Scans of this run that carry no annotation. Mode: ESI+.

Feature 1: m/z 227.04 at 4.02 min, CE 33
179.94 <94>, 181.15 <11>, 195.17 <1000>, 208.98 <714>

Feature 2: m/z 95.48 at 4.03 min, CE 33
94.86 <1000>, 95.92 <834>

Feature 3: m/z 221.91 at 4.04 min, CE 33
90.89 <170>, 108.77 <51>, 119.03 <63>, 133.07 <76>, 136.93 <58>, 145.07 <56>, 147.15 <62>, 148.07 <49>, 149.11 <94>, 150.15 <60>, 151.24 <122>, 153.01 <75>, 161.01 <61>, 163.09 <157>, 165.01 <188>, 171.16 <62>, 175.20 <161>, 176.22 <246>, 177.15 <206>, 178.06 <365>, 179.24 <133>, 184.95 <294>, 186.35 <74>, 189.04 <301>, 189.92 <302>, 191.09 <70>, 193.30 <243>, 194.09 <154>, 195.18 <106>, 202.15 <87>, 203.15 <1000>, 204.06 <752>, 205.09 <510>, 206.36 <181>, 207.24 <82>, 208.00 <127>

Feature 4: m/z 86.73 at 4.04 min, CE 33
85.86 <750>, 86.77 <1000>

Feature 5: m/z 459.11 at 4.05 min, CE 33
133.07 <38>, 134.97 <158>, 175.18 <287>, 186.91 <13>, 193.11 <409>, 211.10 <1000>, 231.03 <26>, 379.35 <14>, 397.05 <11>, 423.15 <185>, 441.07 <83>

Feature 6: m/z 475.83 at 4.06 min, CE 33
282.96 <105>, 295.02 <77>, 301.26 <318>, 303.31 <74>, 311.52 <87>, 312.54 <86>, 314.27 <170>, 342.97 <109>, 344.09 <286>, 347.21 <339>, 375.37 <137>, 393.65 <236>, 394.52 <171>, 395.54 <147>, 403.13 <247>, 411.80 <76>, 412.46 <108>, 413.40 <95>, 425.33 <82>, 426.58 <103>, 428.86 <274>, 429.92 <202>, 430.96 <259>, 432.68 <73>, 439.30 <125>, 441.40 <103>, 442.31 <161>, 443.39 <1000>, 444.26 <262>, 456.69 <539>, 457.58 <490>, 458.56 <427>, 459.35 <560>, 460.05 <139>, 465.53 <235>, 466.18 <144>

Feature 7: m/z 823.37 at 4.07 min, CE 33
285.18 <21>, 303.21 <50>, 304.28 <17>, 315.04 <14>, 373.36 <16>, 506.29 <162>, 519.37 <14>, 520.31 <16>, 538.39 <703>, 583.35 <25>, 584.46 <30>, 610.99 <13>, 611.61 <75>, 627.33 <417>, 628.31 <311>, 629.46 <47>, 641.56 <36>, 642.68 <54>, 643.50 <177>, 659.35 <1000>, 660.40 <665>, 661.40 <187>, 668.27 <95>, 698.34 <29>, 700.28 <298>, 701.49 <12>, 740.44 <14>, 741.46 <21>, 773.36 <248>, 777.39 <12>, 789.25 <109>, 790.53 <105>, 791.41 <365>, 803.51 <88>, 804.66 <156>, 805.51 <688>

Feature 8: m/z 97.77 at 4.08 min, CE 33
54.72 <28>, 68.86 <34>, 97.90 <1000>

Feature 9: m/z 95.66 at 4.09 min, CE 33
94.97 <892>, 96.01 <1000>

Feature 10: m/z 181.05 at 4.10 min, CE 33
125.05 <29>, 132.06 <13>, 133.02 <162>, 133.99 <266>, 134.87 <47>, 148.99 <13>, 162.16 <23>, 162.99 <1000>, 164.08 <13>

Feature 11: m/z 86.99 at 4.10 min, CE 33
68.87 <10>, 86.85 <1000>

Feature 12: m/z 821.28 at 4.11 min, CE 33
285.22 <27>, 303.26 <56>, 476.42 <13>, 494.22 <11>, 583.40 <46>, 599.39 <15>, 627.37 <418>, 641.44 <243>, 659.32 <1000>, 789.34 <64>, 802.87 <22>, 803.49 <271>

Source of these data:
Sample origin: Nicotiana tabacum
Sample: method: LC-MS positive ion mode, Thermo LTQ; strain: White Burley; material: leaf
Data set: M-CMV infected Nicotiana tabacum
Repository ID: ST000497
